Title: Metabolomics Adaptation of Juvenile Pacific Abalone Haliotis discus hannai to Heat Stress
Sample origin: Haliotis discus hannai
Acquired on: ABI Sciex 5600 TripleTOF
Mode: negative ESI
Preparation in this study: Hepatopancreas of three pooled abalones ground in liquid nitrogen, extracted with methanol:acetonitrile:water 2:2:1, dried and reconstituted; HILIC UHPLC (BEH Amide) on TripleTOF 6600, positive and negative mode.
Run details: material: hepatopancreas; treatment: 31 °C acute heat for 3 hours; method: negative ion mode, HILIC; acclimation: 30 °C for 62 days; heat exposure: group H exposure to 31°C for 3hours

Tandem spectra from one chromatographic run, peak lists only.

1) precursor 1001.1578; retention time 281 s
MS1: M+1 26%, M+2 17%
124.0067 : 22.7 | 249.0213 : 22.3 | 251.0145 : 5.6 | 499.0469 : 14.3 | 501.0424 : 14.7 | 624.0593 : 33.9 | 626.0584 : 59.1 | 749.0809 : 26.6 | 751.0784 : 100.0 | 876.0751 : 8.8

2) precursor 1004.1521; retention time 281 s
624.0593 : 78.5 | 625.0566 : 34.8 | 626.0408 : 100.0 | 627.0574 : 65.0 | 629.0543 : 53.5 | 749.0693 : 46.7 | 751.0745 : 87.4 | 752.0685 : 53.3 | 753.0709 : 43.5 | 754.0815 : 75.5

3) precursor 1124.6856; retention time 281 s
124.0067 : 51.6 | 249.0213 : 100.0 | 250.0269 : 6.1 | 251.0123 : 6.5 | 624.0663 : 8.7 | 625.0602 : 5.4 | 749.0770 : 28.5 | 750.0812 : 29.9 | 874.0922 : 25.6 | 875.0938 : 46.1

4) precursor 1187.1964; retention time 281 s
124.0067 : 58.3 | 249.0213 : 100.0 | 250.0247 : 6.9 | 251.0167 : 5.1 | 624.0557 : 2.2 | 874.1130 : 3.4 | 875.0771 : 3.0 | 937.6021 : 3.2 | 1000.1055 : 2.1 | 1062.6044 : 2.6

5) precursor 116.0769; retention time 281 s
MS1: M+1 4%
45.0040 : 100.0 | 59.0168 : 100.0 | 83.9528 : 85.7 | 85.0262 : 85.7 | 99.9310 : 85.7

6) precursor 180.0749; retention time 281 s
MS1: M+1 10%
59.0146 : 7.8 | 60.0229 : 3.9 | 72.0074 : 24.9 | 79.9571 : 3.9 | 93.0358 : 26.7 | 106.0442 : 3.9 | 107.0509 : 7.8 | 119.0494 : 100.0 | 133.0562 : 3.9 | 163.0436 : 7.8

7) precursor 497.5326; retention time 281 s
79.9571 : 33.3 | 81.9574 : 28.6 | 119.0540 : 28.6 | 119.9758 : 28.6 | 121.0310 : 28.6 | 121.9713 : 28.6 | 122.9697 : 66.7 | 124.0066 : 100.0 | 125.0102 : 33.3 | 126.0052 : 100.0

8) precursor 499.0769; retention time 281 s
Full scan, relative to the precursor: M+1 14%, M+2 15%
124.0066 : 100.0 | 249.0212 : 41.2

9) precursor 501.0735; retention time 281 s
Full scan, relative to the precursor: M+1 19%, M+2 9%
124.0066 : 100.0 | 126.0020 : 21.4 | 249.0212 : 26.8 | 251.0144 : 19.2

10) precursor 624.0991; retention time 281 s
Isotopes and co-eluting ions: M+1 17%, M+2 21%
124.0082 : 7.5 | 249.0212 : 100.0 | 374.0366 : 2.5

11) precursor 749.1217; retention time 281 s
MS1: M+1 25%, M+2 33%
124.0066 : 9.0 | 249.0234 : 80.2 | 374.0338 : 66.6 | 499.0498 : 100.0 | 624.0624 : 2.4

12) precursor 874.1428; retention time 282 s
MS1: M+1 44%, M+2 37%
124.0066 : 5.5 | 249.0190 : 8.4 | 374.0338 : 5.8 | 499.0498 : 100.0 | 624.0624 : 47.1 | 749.0804 : 3.2

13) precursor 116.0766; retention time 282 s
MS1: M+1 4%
74.0271 : 100.0 | 99.9282 : 100.0

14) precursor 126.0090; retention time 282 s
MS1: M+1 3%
81.9536 : 100.0

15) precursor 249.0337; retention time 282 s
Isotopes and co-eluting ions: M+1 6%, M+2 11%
79.9571 : 12.8 | 124.0066 : 100.0

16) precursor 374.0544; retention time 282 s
79.9571 : 7.1 | 124.0082 : 100.0

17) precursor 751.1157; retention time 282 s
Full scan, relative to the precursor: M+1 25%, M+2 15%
124.0035 : 5.3 | 249.0190 : 100.0 | 250.0179 : 7.0 | 251.0188 : 52.9 | 374.0311 : 38.6 | 375.0292 : 5.3 | 376.0341 : 69.2 | 499.0498 : 45.2 | 500.0549 : 7.0 | 501.0453 : 99.3

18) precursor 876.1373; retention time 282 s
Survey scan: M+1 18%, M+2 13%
124.0066 : 16.3 | 249.0190 : 23.1 | 374.0311 : 11.2 | 376.0396 : 11.0 | 499.0498 : 73.6 | 500.0549 : 5.2 | 501.0484 : 100.0 | 624.0659 : 24.5 | 626.0616 : 84.2 | 751.0741 : 12.3

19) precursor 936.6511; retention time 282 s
124.0051 : 100.0 | 249.0145 : 82.0 | 250.0179 : 4.7 | 376.0232 : 4.7 | 499.0498 : 18.9 | 501.0453 : 18.9 | 624.0765 : 9.4 | 626.0721 : 18.9 | 751.0626 : 9.4 | 874.0917 : 14.2

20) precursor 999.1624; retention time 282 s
124.0051 : 12.8 | 249.0234 : 20.4 | 250.0157 : 2.8 | 374.0338 : 2.8 | 499.0435 : 27.8 | 622.1401 : 2.8 | 624.0659 : 93.2 | 749.0689 : 100.0 | 874.0917 : 22.0

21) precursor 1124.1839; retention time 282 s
124.0066 : 9.3 | 249.0168 : 20.0 | 374.0393 : 5.6 | 499.0466 : 7.4 | 624.0589 : 15.7 | 749.0804 : 67.0 | 874.0875 : 100.0 | 999.0875 : 12.4

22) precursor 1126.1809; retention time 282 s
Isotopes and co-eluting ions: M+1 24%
124.0082 : 22.6 | 249.0168 : 55.6 | 250.0201 : 11.7 | 624.0729 : 11.7 | 749.0689 : 46.5 | 751.0779 : 57.4 | 874.1000 : 76.3 | 875.0850 : 15.6 | 876.0913 : 100.0 | 1001.1096 : 19.4

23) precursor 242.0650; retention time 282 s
61.9887 : 100.0

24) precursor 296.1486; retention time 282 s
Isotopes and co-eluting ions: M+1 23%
59.0125 : 7.7 | 61.9876 : 6.1 | 71.0163 : 2.7 | 89.0258 : 10.5 | 116.0708 : 100.0 | 119.0358 : 4.5 | 124.0114 : 4.5

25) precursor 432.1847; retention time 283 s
61.9898 : 9.0 | 71.0140 : 6.0 | 79.9597 : 9.0 | 124.0067 : 100.0 | 125.0244 : 6.0 | 154.0625 : 6.0 | 157.0315 : 6.0 | 187.0477 : 9.0 | 307.0845 : 16.0 | 367.0981 : 31.6

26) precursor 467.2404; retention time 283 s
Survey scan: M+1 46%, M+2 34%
79.9597 : 6.5 | 111.0172 : 38.3 | 112.0323 : 3.3 | 122.9760 : 3.3 | 124.0083 : 100.0 | 211.0039 : 9.8 | 324.1800 : 3.3 | 342.2116 : 6.5 | 346.9803 : 3.3 | 424.0513 : 3.3

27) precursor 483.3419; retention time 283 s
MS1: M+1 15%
59.0168 : 9.9 | 79.9572 : 19.9 | 81.9524 : 9.9 | 83.0501 : 19.9 | 124.0067 : 100.0 | 125.0119 : 29.9 | 126.0053 : 90.7 | 356.2558 : 19.9 | 466.2883 : 19.9 | 481.8159 : 19.9

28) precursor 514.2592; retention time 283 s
61.9887 : 100.0 | 62.9584 : 2.0 | 113.0237 : 2.4 | 124.0052 : 7.1 | 154.0399 : 4.7 | 155.0496 : 2.4 | 200.0531 : 11.8 | 345.0876 : 2.4 | 452.3292 : 7.1 | 483.3286 : 20.3

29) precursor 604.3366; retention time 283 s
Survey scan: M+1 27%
79.9547 : 3.2 | 98.0061 : 2.8 | 119.9775 : 100.0 | 124.0067 : 9.7 | 139.9999 : 2.8 | 151.9990 : 2.8 | 166.0143 : 2.8 | 248.0289 : 2.8 | 514.2202 : 3.2 | 541.3401 : 3.2

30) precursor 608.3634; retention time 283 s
79.9572 : 4.0 | 124.0067 : 100.0 | 483.3131 : 9.6
